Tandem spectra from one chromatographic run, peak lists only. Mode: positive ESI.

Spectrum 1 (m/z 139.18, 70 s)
67.0441 8
69.0739 10
80.9386 9
83.0549 9
93.0768 25
95.0694 28
97.0427 32
107.0722 23
111.0573 79
121.0985 100
124.0525 5

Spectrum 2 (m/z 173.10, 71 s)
112.9753 4
117.1193 7
129.1196 5
131.0206 25
137.1481 3
141.1268 3
145.1480 100
155.1644 13
156.1075 3
158.1597 8

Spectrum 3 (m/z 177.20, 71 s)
93.0801 4
105.1253 5
107.1232 8
109.0535 4
117.0685 8
119.1297 4
121.0946 20
131.0686 14
135.0813 32
141.8935 11
145.0658 18
147.1087 8
149.0276 100
150.1312 11
160.0330 5
160.9251 4
162.0869 14
163.0939 4
170.1814 4

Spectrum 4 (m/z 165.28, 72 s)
81.0778 3
94.9749 7
105.1165 8
108.9887 19
121.1415 16
123.1417 39
133.0673 15
135.1639 6
137.0842 100
147.1176 69

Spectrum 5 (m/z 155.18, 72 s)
67.0617 3
71.0706 5
73.0742 5
81.0350 6
90.8780 5
93.1044 7
94.9559 35
97.0633 6
99.1306 13
109.1237 44
113.0562 13
119.1069 15
122.0585 5
123.0956 70
125.0543 7
126.9978 100
137.0715 89
138.0841 11
140.1662 5

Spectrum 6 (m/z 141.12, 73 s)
81.0953 27
83.0378 4
85.0791 9
95.1096 24
97.0408 19
99.0907 19
105.0621 4
109.0004 100
113.0683 47
123.0199 89

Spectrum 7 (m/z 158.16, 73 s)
75.9289 9
80.0594 17
86.0898 4
98.1296 59
100.1024 11
113.9913 12
114.8701 8
116.1312 81
126.0935 50
140.1191 52
141.0193 81
143.1399 100

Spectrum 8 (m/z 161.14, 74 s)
105.1072 12
117.0318 6
119.0965 23
125.1111 8
128.0993 4
129.1406 8
133.0525 100
143.1263 25
144.1645 3
145.9263 3

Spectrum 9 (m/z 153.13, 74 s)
82.9332 6
93.1159 19
94.9979 7
96.9983 5
107.1145 9
111.1153 39
117.0845 3
121.1424 19
122.9946 5
125.1026 100
135.1482 38
136.1792 6

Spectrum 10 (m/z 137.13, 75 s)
79.0670 4
81.0213 23
91.0807 7
93.0979 14
94.9967 47
105.0201 4
109.1002 100
119.0820 19

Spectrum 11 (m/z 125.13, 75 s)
67.0658 5
69.0645 7
79.0505 7
81.0164 13
83.0428 15
93.0827 13
95.0770 4
97.0050 100
107.1024 76

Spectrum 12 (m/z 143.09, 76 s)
82.9625 9
97.0400 9
101.0649 5
111.0110 100
115.0270 14
125.0911 13

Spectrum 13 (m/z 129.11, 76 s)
69.0401 44
70.9683 4
83.1121 10
97.0167 100
97.8556 4
99.0264 6
101.1197 56
110.9828 46

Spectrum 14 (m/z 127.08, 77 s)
57.0390 5
68.9633 5
71.0775 5
81.0326 9
83.0132 14
85.0446 40
95.0981 48
97.0418 3
99.0353 49
109.0473 100

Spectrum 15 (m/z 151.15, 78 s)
69.0245 6
89.1191 4
93.0784 6
95.0856 29
109.1374 49
119.0670 11
121.1500 8
123.0531 100
133.1360 36
136.0897 8

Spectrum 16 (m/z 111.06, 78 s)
55.1048 15
69.0972 26
83.1202 100
93.1171 53
95.2246 9

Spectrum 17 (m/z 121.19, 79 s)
79.0540 10
91.0389 4
93.1236 100
103.1227 8
105.0878 24

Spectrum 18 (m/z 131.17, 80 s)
57.0893 7
71.0627 27
75.1100 4
82.9623 4
89.0989 5
91.0701 26
99.0194 60
114.1445 100
116.0111 22

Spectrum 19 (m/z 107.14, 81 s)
60.9626 4
75.0126 9
89.0643 100
91.0447 15

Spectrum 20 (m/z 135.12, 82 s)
79.0424 10
93.1219 23
105.0959 7
107.0656 100
117.0941 11
119.1309 7

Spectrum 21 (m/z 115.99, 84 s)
74.0332 14
84.0314 100
87.0913 12
88.0841 22
98.0670 32

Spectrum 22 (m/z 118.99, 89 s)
73.0450 11
87.0529 37
88.9063 9
91.0564 100
101.0330 82
103.8586 3

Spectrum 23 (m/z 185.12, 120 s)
96.9702 6
109.1394 6
111.1149 9
121.1175 4
123.0527 4
125.0628 32
128.9816 5
135.0705 7
139.1712 8
143.1859 14
149.0664 9
153.1063 100
157.1330 35
167.0873 64
170.2003 9

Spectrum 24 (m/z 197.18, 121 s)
109.0941 5
112.9587 3
119.0719 7
123.0911 18
127.0360 4
133.1676 4
135.1355 21
137.0645 36
139.0807 20
140.9919 9
147.0502 5
151.1517 10
153.1129 4
155.0091 16
161.0361 14
165.0709 95
167.0005 5
169.1584 31
179.0741 100
180.0809 7
182.1568 7
183.0487 4

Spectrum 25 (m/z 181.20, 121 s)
93.0327 4
95.0920 3
107.1150 6
109.0875 3
111.0682 5
121.0258 36
123.0243 8
125.0114 8
135.0263 29
139.1482 23
145.1895 7
149.0266 75
153.0181 29
163.1495 100
164.1069 6
166.1032 5

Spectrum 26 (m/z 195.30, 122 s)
93.0358 4
107.0867 7
111.1023 5
121.1553 15
123.1096 6
125.0856 5
133.1446 4
135.0405 52
137.1075 12
139.0873 10
149.0773 18
151.1228 15
152.1629 3
153.1507 39
159.1738 4
163.0281 100
165.1671 5
167.1635 44
177.0402 86
178.1948 7
180.1845 8
181.2048 5

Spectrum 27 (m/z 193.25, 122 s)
97.1231 5
105.0910 5
107.1172 5
109.0905 6
119.1257 17
121.0812 7
123.0882 6
125.0718 7
131.1406 14
133.1197 54
135.0981 6
137.0688 26
147.0760 15
149.0913 20
150.0837 4
151.1430 39
157.0237 5
161.0752 100
165.1665 51
175.0738 94
176.1450 12
178.1139 8

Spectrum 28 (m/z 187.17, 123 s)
103.1070 4
105.0090 5
109.0407 4
113.0631 4
117.0830 5
121.1182 4
127.0779 16
130.1068 5
141.1694 7
143.1568 5
145.1116 39
151.0773 5
155.0821 67
159.0362 100
169.1432 35
172.0956 16
187.1732 7

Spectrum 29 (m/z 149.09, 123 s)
93.1120 32
107.0737 33
119.1247 8
121.0113 100
131.1251 33

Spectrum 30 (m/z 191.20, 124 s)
110.9986 4
117.0450 4
119.0998 4
131.0866 19
132.9850 5
135.1680 8
145.1858 9
147.0225 43
148.1422 3
149.0513 24
159.0654 27
163.1516 53
173.1181 100
174.0220 3
176.0078 4

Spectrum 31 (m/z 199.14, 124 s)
105.0408 3
125.0570 7
127.9834 3
141.0855 5
143.1097 12
153.1893 12
156.1922 19
157.1733 49
158.1575 3
163.1677 10
167.1130 48
167.8338 3
169.1661 13
170.0564 3
171.1883 100
172.1296 3
176.0465 5
181.1911 75
182.1407 6
184.1565 36

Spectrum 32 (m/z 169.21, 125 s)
81.0277 5
107.0696 5
109.0932 95
110.9799 16
123.0706 19
125.1365 12
126.0196 5
127.0967 28
133.0066 7
136.1462 7
137.0921 69
138.1135 4
141.1296 100
151.1682 67
154.0887 25

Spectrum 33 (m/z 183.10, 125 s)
87.0107 6
95.1100 6
109.1203 8
113.0465 5
115.1218 4
118.9926 5
123.0059 36
125.1497 7
127.0604 12
137.0328 12
139.1825 3
141.1391 16
147.1048 7
151.0387 100
154.1044 3
155.0728 44
160.8000 4
165.0509 52
166.0922 9
168.0329 27

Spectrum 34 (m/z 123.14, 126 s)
67.0539 13
81.0275 67
91.0873 3
95.0567 100
105.0894 9

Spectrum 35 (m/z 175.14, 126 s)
100.1378 3
104.0463 5
105.0420 6
119.0930 32
129.1572 12
131.0243 17
132.1039 3
133.0726 32
139.1564 6
143.1446 13
146.1567 18
147.0669 100
157.1503 47
159.1662 7
160.0872 27
164.2079 3

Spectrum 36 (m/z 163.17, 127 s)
78.9413 7
103.0195 5
104.9914 18
107.1056 17
117.1114 4
119.0733 8
121.1561 41
127.0501 4
131.0144 6
133.0796 15
135.0815 100
145.0243 45
147.8723 5

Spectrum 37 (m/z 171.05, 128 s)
72.9285 4
108.8431 8
128.1662 10
129.0500 16
139.0527 48
143.1535 100
144.0468 6
153.0365 19
156.0332 52

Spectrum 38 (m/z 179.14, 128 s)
95.0111 3
105.1021 6
107.1005 10
119.0997 46
121.0618 10
123.0485 24
126.0415 6
133.0162 25
135.0305 13
137.0554 52
146.9934 40
149.1531 6
151.1647 61
161.0493 100
162.1603 8
164.1800 6

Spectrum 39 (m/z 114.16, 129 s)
69.9790 4
71.0973 8
72.0040 25
81.9871 10
82.9848 3
84.0419 8
86.0256 22
96.0741 100
97.0777 19

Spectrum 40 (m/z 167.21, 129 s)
79.0685 7
93.1313 13
107.0592 41
111.1186 6
123.1296 17
124.0273 3
125.0740 33
131.0794 11
135.1386 27
136.9124 7
139.1175 100
149.0449 83
149.9888 9

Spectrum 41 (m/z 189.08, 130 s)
86.0984 6
105.0880 8
114.1161 10
119.1283 12
129.1503 17
131.0430 6
132.0694 19
133.1439 19
142.1441 27
143.1595 24
145.1231 16
146.1205 5
147.1148 45
153.1574 5
156.2042 6
157.1745 32
159.2046 10
161.0824 100
171.0881 66
172.0296 15
174.1148 25
175.0513 6

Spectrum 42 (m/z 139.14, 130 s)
67.0807 4
79.0775 9
81.0829 9
93.0041 22
97.0447 50
106.9549 14
109.0878 4
111.0841 100
121.0762 75
123.0572 6

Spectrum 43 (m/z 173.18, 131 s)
117.0463 9
123.1129 3
125.0964 4
131.1342 49
132.1362 6
137.0652 3
141.1079 14
143.1832 11
145.0862 100
146.0665 8
155.0558 9
158.0033 27
159.0109 12

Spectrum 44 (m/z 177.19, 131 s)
83.1154 3
107.1373 16
119.0788 4
121.1217 14
131.1373 13
134.9772 51
137.0849 5
145.0996 21
146.1721 4
147.0673 12
149.1573 100
150.0249 4
159.1438 65
162.0970 9
163.1763 5

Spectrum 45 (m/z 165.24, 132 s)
91.1020 6
93.0756 7
95.0578 10
105.0918 15
107.1308 11
109.1348 23
119.0910 15
120.1407 4
121.0634 17
123.0799 52
133.1135 31
134.9816 7
137.0490 100
147.0490 70
150.1432 3

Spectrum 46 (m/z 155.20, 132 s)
69.0860 4
85.0753 4
91.0410 3
95.1136 56
96.9806 13
99.1200 12
107.0136 4
109.0803 59
111.0802 10
113.1047 19
117.0716 7
119.0580 15
122.9656 82
124.9465 14
127.0827 100
137.1004 86
139.9407 9
140.8199 5

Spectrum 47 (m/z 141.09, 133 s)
81.0656 32
83.0338 3
85.0889 9
95.1000 24
97.0748 13
99.0053 18
109.0889 100
113.0275 53
123.0807 78

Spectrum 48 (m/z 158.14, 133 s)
69.9853 7
74.0042 9
87.0576 24
88.0946 47
97.9958 38
98.9531 16
102.9465 5
111.0254 16
112.0177 17
116.1250 25
116.9718 15
123.0694 13
124.0609 12
125.0068 6
129.0142 9
131.1229 17
141.0564 100
143.0714 93

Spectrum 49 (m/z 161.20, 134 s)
90.9434 4
105.1024 13
116.9527 5
119.1258 35
125.0903 4
133.1351 100
143.0781 24
146.0493 8

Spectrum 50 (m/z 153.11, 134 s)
83.0867 6
93.1072 19
95.0288 10
96.9908 8
107.1233 14
109.0488 18
111.1138 38
121.0836 20
123.1243 4
125.0264 100
135.0312 40

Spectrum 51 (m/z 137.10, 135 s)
81.0550 28
91.0326 7
93.1133 16
95.0417 57
105.0858 4
109.0284 100
119.0870 22

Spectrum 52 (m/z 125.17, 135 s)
67.0769 5
69.0837 7
79.0999 9
81.0288 13
83.1061 19
93.1169 12
97.0418 100
107.1481 71

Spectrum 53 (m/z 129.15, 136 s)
54.9836 4
59.0712 7
73.0392 9
81.0508 3
83.0359 18
87.1248 5
96.9873 100
101.1054 76
111.0277 44
113.0156 3

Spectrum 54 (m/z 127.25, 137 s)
69.0712 4
71.0919 6
81.0711 13
83.1164 13
84.9946 39
93.1058 3
95.0588 42
97.1004 5
99.1203 43
109.0806 100

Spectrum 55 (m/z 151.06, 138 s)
79.0540 5
81.0970 6
83.0556 3
89.0039 5
91.1053 5
92.9707 3
95.1031 28
105.0377 13
109.0724 66
119.1347 19
121.1291 7
123.0679 100
129.0959 4
133.0843 40
136.0290 7

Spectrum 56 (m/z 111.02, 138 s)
68.9718 16
83.0741 100
93.1150 28

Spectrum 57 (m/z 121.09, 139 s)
62.9852 3
79.0523 13
89.0907 8
90.9955 6
93.1021 100
103.1316 12
105.0296 25

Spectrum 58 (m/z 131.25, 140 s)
56.9802 13
89.1151 10
91.0613 8
94.9067 10
99.0844 54
101.1096 5
103.1011 39
112.9336 36
114.1374 100
124.0189 7

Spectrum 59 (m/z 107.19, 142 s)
78.9966 100
89.1050 87
91.1341 45

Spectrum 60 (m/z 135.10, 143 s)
79.0319 9
89.0794 3
91.0218 4
104.9613 4
107.1059 100
117.1275 13
119.1481 7

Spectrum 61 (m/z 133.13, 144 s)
87.0801 5
89.0198 13
90.9747 14
101.0065 18
105.0470 100
115.0521 6
116.0927 8

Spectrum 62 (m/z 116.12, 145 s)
55.0539 5
60.0757 3
70.0955 32
80.0517 4
84.0422 100
98.1150 31
99.0267 4
109.0659 18

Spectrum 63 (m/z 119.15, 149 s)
60.0497 3
74.0759 9
83.1067 7
87.0507 76
89.1106 5
91.0491 99
101.0569 100
111.9046 9

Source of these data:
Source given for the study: uncultured eukaryote
Mass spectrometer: LTQ XL
Preparation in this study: Seawater dissolved organic matter extracted on PPL resin, eluted with methanol; LTQ XL mass spectrometry.
Extract: PPL resin solid-phase extraction, methanol eluate
Setting: pier seawater
Method: LTQ XL
Material: marine dissolved organic matter from seawater
Dataset: SIO Pierwater Marine DOM extract by PPL Resin
